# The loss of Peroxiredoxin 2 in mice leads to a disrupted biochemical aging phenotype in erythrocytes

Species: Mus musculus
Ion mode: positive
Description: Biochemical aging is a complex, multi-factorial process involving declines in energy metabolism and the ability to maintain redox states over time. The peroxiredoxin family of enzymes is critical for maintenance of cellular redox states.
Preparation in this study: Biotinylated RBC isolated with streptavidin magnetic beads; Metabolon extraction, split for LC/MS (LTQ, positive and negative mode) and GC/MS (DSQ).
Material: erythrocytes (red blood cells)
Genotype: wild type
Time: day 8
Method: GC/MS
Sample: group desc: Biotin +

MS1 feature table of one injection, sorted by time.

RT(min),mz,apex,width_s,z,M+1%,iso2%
3.41,237.2,9.2e4,1,-,-,-
3.41,128.1,7.6e4,2,-,-,-
3.41,141.4,2.3e5,1,-,-,-
3.41,114.2,1.9e5,1,-,-,-
3.41,53.2,1.4e5,2,-,-,-
3.41,129.2,1.3e5,1,-,-,-
3.41,155.9,1.1e5,1,-,-,-
3.41,113.1,7.9e4,1,-,-,-
3.41,65.2,6.9e4,1,-,-,-
3.41,89.1,6.6e4,2,-,-,-
3.42,87.9,8.4e4,1,-,-,-
3.42,154.7,6.6e4,2,-,-,-
3.42,83.6,6.6e4,1,-,-,-
3.42,170.3,6.1e4,1,-,-,-
3.42,283.0,7.3e4,2,-,-,-
3.43,267.2,1.5e5,1,-,-,-
3.44,128.6,1.7e5,1,-,-,-
3.44,50.7,7.2e4,3,-,-,-
3.45,128.0,1.1e5,2,-,-,-
3.45,96.1,1.0e5,1,-,-,-
3.45,114.1,1.0e5,1,-,-,-
3.45,173.3,6.9e4,2,-,-,-
3.45,66.2,1.1e5,2,-,-,-
3.46,279.9,6.3e4,1,-,-,-
3.48,209.1,1.2e5,2,-,-,-
3.49,79.3,2.1e5,2,-,-,-
3.49,97.7,8.3e4,2,-,-,-
3.49,65.4,8.2e4,1,-,-,-
3.49,127.5,7.1e4,1,-,-,-
3.50,132.1,2.6e5,2,-,-,-
3.50,84.1,2.3e5,1,-,-,-
3.50,128.9,2.1e5,1,-,-,-
3.50,103.1,2.0e5,1,-,-,-
3.50,170.2,1.8e5,2,-,-,-
3.50,118.1,1.8e5,1,-,-,-
3.50,97.3,1.5e5,1,-,-,-
3.50,133.1,1.5e5,3,-,-,-
3.50,281.4,1.3e5,2,-,-,-
3.50,119.1,1.3e5,2,-,-,-
3.50,83.2,1.1e5,1,-,-,-
3.50,80.3,1.1e5,2,-,-,-
3.50,159.0,1.1e5,2,-,-,-
3.50,169.3,6.9e4,2,-,-,-
3.50,194.2,6.4e4,2,-,-,-
3.50,142.3,6.3e4,1,-,-,-
3.50,96.1,9.8e4,2,-,-,-
3.50,178.2,8.6e4,2,-,-,-
3.50,80.7,8.0e4,2,-,-,-
3.50,104.0,7.1e4,2,-,-,-
3.50,237.3,7.1e4,1,-,-,-
3.51,206.2,9.4e4,4,-,-,-
3.51,187.1,8.3e4,2,-,-,-
3.51,236.9,7.5e4,1,-,-,-
3.51,93.1,6.0e4,5,-,-,-
3.52,52.1,1.5e5,1,-,-,-
3.52,111.1,1.2e5,1,-,-,-
3.52,53.2,1.4e5,1,-,-,-
3.52,51.2,8.7e4,5,-,-,-
3.53,178.2,1.6e5,1,-,-,-
3.54,283.2,6.8e4,2,-,-,-
3.54,265.1,5.9e4,3,-,-,-
3.54,282.2,1.1e5,3,-,-,-
3.54,169.7,1.9e5,2,-,-,-
3.55,133.1,1.2e5,3,-,-,-
3.55,96.2,1.1e5,2,-,-,-
3.56,69.6,2.8e5,2,-,-,-
3.56,155.2,2.4e5,1,-,-,-
3.56,112.1,1.5e5,2,-,-,-
3.56,97.0,1.3e5,2,-,-,-
3.56,139.0,1.0e5,2,-,-,-
3.56,154.2,8.1e4,2,-,-,-
3.56,82.2,8.1e4,1,-,-,-
3.56,186.6,7.8e4,4,-,-,-
3.56,132.6,7.4e4,3,-,-,-
3.56,129.1,2.3e5,2,-,-,-
3.56,64.0,2.2e5,1,-,-,-
3.56,83.1,1.8e5,2,-,-,-
3.56,95.9,1.6e5,2,-,-,-
3.56,126.1,1.6e5,2,-,-,-
3.56,139.8,1.5e5,1,-,-,-
3.56,126.9,1.4e5,1,-,-,-
3.56,88.1,1.4e5,1,-,-,-
3.56,67.0,1.3e5,1,-,-,-
3.56,170.7,9.5e4,2,-,-,-
3.56,63.0,9.1e4,2,-,-,-
3.56,79.2,7.6e4,2,-,-,-
3.56,132.0,7.2e4,2,-,-,-
3.56,137.9,6.3e4,1,-,-,-
3.57,208.1,2.1e5,2,-,-,-
3.57,65.6,1.6e5,2,-,-,-
3.57,153.3,6.7e4,2,-,-,-
3.58,91.1,6.1e4,1,-,-,-
3.59,206.6,2.3e5,1,-,-,-
3.60,189.1,9.2e4,2,-,-,-
3.60,280.6,8.5e4,1,-,-,-
3.60,242.1,6.0e4,1,-,-,-
3.61,205.1,6.0e4,3,-,-,-
3.62,280.9,2.0e5,2,-,-,-
3.63,170.2,1.0e5,2,-,-,-
3.63,187.1,7.2e4,3,-,-,-
